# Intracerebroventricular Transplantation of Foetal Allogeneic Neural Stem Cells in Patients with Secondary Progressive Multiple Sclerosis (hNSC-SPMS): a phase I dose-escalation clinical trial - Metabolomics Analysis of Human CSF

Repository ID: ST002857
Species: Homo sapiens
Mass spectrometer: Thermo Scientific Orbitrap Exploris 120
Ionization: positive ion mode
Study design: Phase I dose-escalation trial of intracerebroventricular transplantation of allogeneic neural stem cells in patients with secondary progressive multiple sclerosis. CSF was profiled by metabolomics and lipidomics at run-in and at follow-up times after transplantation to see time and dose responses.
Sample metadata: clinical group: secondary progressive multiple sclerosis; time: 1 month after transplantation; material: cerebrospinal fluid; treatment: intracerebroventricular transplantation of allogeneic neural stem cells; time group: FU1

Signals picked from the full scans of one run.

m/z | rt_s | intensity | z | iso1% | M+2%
375.2118 | 124 | 1.5e5 | - | - | -
398.3409 | 124 | 1.5e5 | 2 | 70 | -
759.6352 | 124 | 1.4e5 | - | - | -
277.2163 | 124 | 1.3e5 | - | - | -
185.1172 | 124 | 1.2e5 | - | - | -
234.1138 | 124 | 1.0e5 | - | - | -
385.1672 | 124 | 9.8e4 | - | - | -
184.0733 | 124 | 7.1e4 | - | - | -
251.2007 | 124 | 7.0e4 | - | - | -
239.1642 | 124 | 6.9e4 | - | - | -
349.1987 | 124 | 6.6e4 | - | - | -
302.3054 | 124 | 4.6e5 | - | - | -
235.1304 | 124 | 4.2e5 | - | - | -
157.0495 | 124 | 2.5e5 | - | - | -
318.3004 | 124 | 1.4e5 | - | - | -
379.3145 | 124 | 8.7e4 | - | - | -
370.9917 | 124 | 8.7e4 | - | - | -
809.6534 | 124 | 7.1e4 | - | - | -
775.6049 | 124 | 5.9e4 | - | - | -
206.5127 | 124 | 7.3e5 | - | - | -
258.2792 | 124 | 4.1e5 | - | - | -
339.0542 | 124 | 3.2e5 | - | - | -
361.0362 | 124 | 1.8e5 | - | - | -
771.5744 | 124 | 1.6e5 | - | - | -
322.0778 | 124 | 1.1e5 | - | - | -
281.0512 | 124 | 8.0e4 | - | - | -
200.0740 | 125 | 7.6e5 | - | - | -
746.6069 | 125 | 1.9e5 | - | - | -
199.1692 | 125 | 1.4e5 | - | - | -
820.5830 | 125 | 1.2e5 | - | - | -
406.8398 | 125 | 1.1e5 | - | - | -
373.2197 | 125 | 3.9e5 | - | - | -
161.0812 | 125 | 2.5e5 | - | - | -
688.1620 | 125 | 2.3e5 | 1 | 59 | 47
225.1962 | 125 | 2.0e5 | - | - | -
785.0854 | 125 | 1.6e5 | - | - | -
783.0691 | 125 | 1.5e5 | - | - | -
807.0692 | 125 | 1.4e5 | - | - | -
294.2428 | 125 | 1.2e5 | - | - | -
393.3302 | 125 | 1.1e5 | - | - | -
794.0616 | 125 | 1.0e5 | - | - | -
771.6098 | 125 | 9.4e4 | - | - | -
814.6257 | 125 | 9.1e4 | - | - | -
384.8267 | 125 | 8.8e4 | - | - | -
820.0763 | 125 | 6.9e4 | - | - | -
241.2163 | 125 | 5.7e4 | - | - | -
795.0691 | 125 | 3.0e5 | - | - | -
301.1986 | 125 | 1.4e5 | - | - | -
371.3168 | 125 | 1.2e5 | - | - | -
221.1537 | 126 | 5.8e4 | - | - | -
355.2777 | 126 | 5.1e4 | - | - | -
136.0216 | 126 | 5.6e5 | - | - | -
693.1174 | 126 | 1.0e5 | - | - | -
718.5754 | 126 | 6.1e4 | - | - | -
239.1278 | 126 | 5.9e5 | - | - | -
270.3156 | 126 | 2.4e5 | - | - | -
782.0611 | 126 | 2.2e5 | - | - | -
90.0085 | 126 | 1.5e5 | - | - | -
308.2221 | 126 | 1.4e5 | - | - | -
505.3355 | 126 | 1.1e5 | - | - | -
819.5745 | 126 | 9.1e4 | - | - | -
348.2147 | 126 | 7.9e4 | - | - | -
273.2536 | 126 | 1.9e5 | - | - | -
397.3328 | 126 | 1.8e5 | - | - | -
268.1884 | 126 | 1.3e5 | - | - | -
759.6355 | 126 | 1.2e5 | - | - | -
263.1617 | 126 | 1.1e5 | - | - | -
500.3796 | 126 | 5.9e4 | - | - | -
175.1481 | 127 | 9.0e5 | 1 | 15 | -
229.1798 | 127 | 3.4e5 | - | - | -
522.3558 | 127 | 2.7e5 | 1 | 32 | -
796.0768 | 127 | 2.5e5 | - | - | -
808.0771 | 127 | 1.8e5 | - | - | -
109.1013 | 127 | 1.2e5 | - | - | -
257.1723 | 127 | 1.0e5 | - | - | -
112.5197 | 127 | 8.0e4 | - | - | -
266.1517 | 127 | 7.9e4 | - | - | -
90.0551 | 127 | 5.8e4 | - | - | -
808.1085 | 127 | 5.6e4 | - | - | -
285.2060 | 127 | 5.4e4 | - | - | -
251.2005 | 127 | 5.2e4 | - | - | -
285.1672 | 127 | 4.1e5 | - | - | -
191.1642 | 127 | 3.6e5 | - | - | -
328.1207 | 127 | 3.0e5 | - | - | -
167.1067 | 127 | 1.4e5 | - | - | -
747.6097 | 127 | 1.1e5 | - | - | -
705.5911 | 127 | 1.0e5 | - | - | -
520.3409 | 127 | 6.9e4 | - | - | -
775.6048 | 127 | 5.9e4 | - | - | -
158.9641 | 127 | 9.0e5 | - | - | -
240.1959 | 127 | 9.0e5 | - | - | -
262.1778 | 127 | 7.9e5 | - | - | -
768.5908 | 127 | 7.7e5 | 1 | 55 | 24
159.9692 | 127 | 7.7e5 | - | - | -
816.5884 | 127 | 6.3e5 | 1 | 51 | -
876.5709 | 127 | 6.3e5 | 1 | 44 | -
135.0029 | 127 | 6.2e5 | - | - | -
856.5834 | 127 | 5.9e5 | 1 | 59 | 28
811.6693 | 127 | 5.2e5 | - | - | -
790.5728 | 127 | 5.1e5 | 1 | 59 | -
731.6070 | 127 | 4.8e5 | 1 | 39 | -
140.0683 | 127 | 4.6e5 | - | - | -
813.6853 | 127 | 4.3e5 | 1 | 45 | 18
180.9898 | 127 | 3.5e5 | - | - | -
766.5742 | 127 | 3.5e5 | 1 | 46 | -
785.6534 | 127 | 3.5e5 | 1 | 45 | -
900.5711 | 127 | 3.2e5 | 1 | 54 | -
734.5702 | 127 | 3.1e5 | 1 | 47 | -
304.8942 | 127 | 2.9e5 | - | - | -
833.6514 | 127 | 2.8e5 | 1 | 47 | -
792.5909 | 127 | 2.6e5 | 1 | 56 | -
874.5544 | 127 | 2.6e5 | - | - | -
764.5570 | 127 | 2.5e5 | 1 | 47 | -
916.5268 | 127 | 2.5e5 | - | - | -
753.5888 | 127 | 2.4e5 | 1 | 54 | -
818.6065 | 127 | 2.3e5 | 1 | 75 | -
756.5524 | 127 | 2.3e5 | 1 | 40 | -
807.6357 | 127 | 2.2e5 | - | - | -
835.6670 | 127 | 2.2e5 | 1 | 50 | -
464.1302 | 127 | 2.0e5 | - | - | -
294.9389 | 127 | 2.0e5 | - | - | -
746.5708 | 127 | 1.9e5 | - | - | -
181.9883 | 127 | 1.9e5 | - | - | -
779.6041 | 127 | 1.9e5 | - | - | -
186.9810 | 127 | 1.9e5 | - | - | -
266.0870 | 127 | 1.8e5 | - | - | -
544.3380 | 127 | 1.8e5 | - | - | -
138.9954 | 127 | 1.8e5 | - | - | -
241.1409 | 127 | 1.8e5 | - | - | -
139.9633 | 127 | 1.8e5 | - | - | -
788.5583 | 127 | 1.6e5 | - | - | -
768.5543 | 127 | 1.6e5 | - | - | -
362.9265 | 127 | 1.4e5 | - | - | -
139.1118 | 127 | 1.4e5 | - | - | -
157.1223 | 127 | 1.3e5 | - | - | -
814.5734 | 127 | 1.3e5 | - | - | -
430.9139 | 127 | 1.3e5 | - | - | -
465.1276 | 127 | 1.2e5 | - | - | -
717.5911 | 127 | 1.2e5 | - | - | -
216.9227 | 127 | 1.1e5 | - | - | -
820.6221 | 127 | 1.0e5 | 1 | 55 | -
772.6215 | 127 | 9.5e4 | 1 | 48 | -
783.6379 | 127 | 8.7e4 | - | - | -
822.6375 | 127 | 8.7e4 | - | - | -
825.5600 | 127 | 6.7e4 | - | - | -
788.0436 | 127 | 6.1e4 | - | - | -
794.6063 | 127 | 8.7e5 | 1 | 46 | 25
207.0321 | 127 | 7.2e5 | - | - | -
225.0429 | 127 | 6.5e5 | - | - | -
263.0562 | 127 | 5.3e5 | - | - | -
742.5753 | 127 | 3.8e5 | 1 | 42 | -
772.5858 | 127 | 3.3e5 | 1 | 43 | -
744.5917 | 127 | 2.1e5 | 1 | 58 | -
286.3104 | 127 | 2.0e5 | - | - | -
249.0586 | 127 | 1.9e5 | - | - | -
242.2114 | 127 | 1.8e5 | - | - | -
265.0898 | 127 | 1.6e5 | - | - | -
183.9856 | 127 | 1.5e5 | - | - | -
226.0425 | 127 | 1.2e5 | - | - | -
799.5451 | 127 | 1.1e5 | - | - | -
785.5295 | 127 | 9.6e4 | - | - | -
281.1055 | 127 | 8.7e4 | - | - | -
265.0531 | 127 | 6.6e4 | - | - | -
812.0474 | 127 | 5.5e4 | - | - | -
151.1230 | 128 | 1.1e5 | - | - | -
298.1108 | 128 | 1.0e5 | - | - | -
296.2585 | 128 | 8.1e4 | - | - | -
185.0809 | 128 | 6.2e4 | - | - | -
833.0849 | 128 | 5.9e4 | - | - | -
816.0545 | 128 | 5.6e4 | - | - | -
158.1540 | 128 | 7.6e5 | - | - | -
259.0941 | 128 | 5.6e5 | - | - | -
151.1117 | 128 | 3.5e5 | - | - | -
109.0650 | 128 | 2.2e5 | - | - | -
199.1805 | 128 | 9.9e4 | - | - | -
338.3419 | 128 | 5.4e4 | - | - | -
279.0934 | 128 | 9.0e5 | - | - | -
313.2374 | 128 | 6.4e5 | - | - | -
239.2118 | 128 | 5.1e5 | - | - | -
83.0605 | 128 | 3.8e5 | - | - | -
109.0226 | 128 | 3.6e5 | - | - | -
301.0754 | 128 | 3.4e5 | - | - | -
209.1536 | 128 | 2.2e5 | - | - | -
241.0742 | 128 | 1.5e5 | - | - | -
182.1540 | 128 | 1.2e5 | - | - | -
407.3463 | 128 | 9.8e4 | - | - | -
151.0753 | 128 | 6.8e4 | - | - | -
276.2323 | 128 | 5.9e4 | - | - | -
75.0998 | 128 | 5.2e4 | - | - | -
304.2999 | 129 | 8.3e5 | 1 | 23 | -
415.2116 | 129 | 5.5e5 | - | - | -
110.5219 | 129 | 5.4e5 | - | - | -
437.1936 | 129 | 4.8e5 | - | - | -
113.0711 | 129 | 4.6e5 | - | - | -
334.2354 | 129 | 1.8e5 | - | - | -
170.1539 | 129 | 1.6e5 | - | - | -
68.9935 | 129 | 9.2e4 | - | - | -
111.5217 | 129 | 7.5e4 | - | - | -
305.1724 | 129 | 6.5e4 | - | - | -
299.1040 | 129 | 6.7e5 | - | - | -
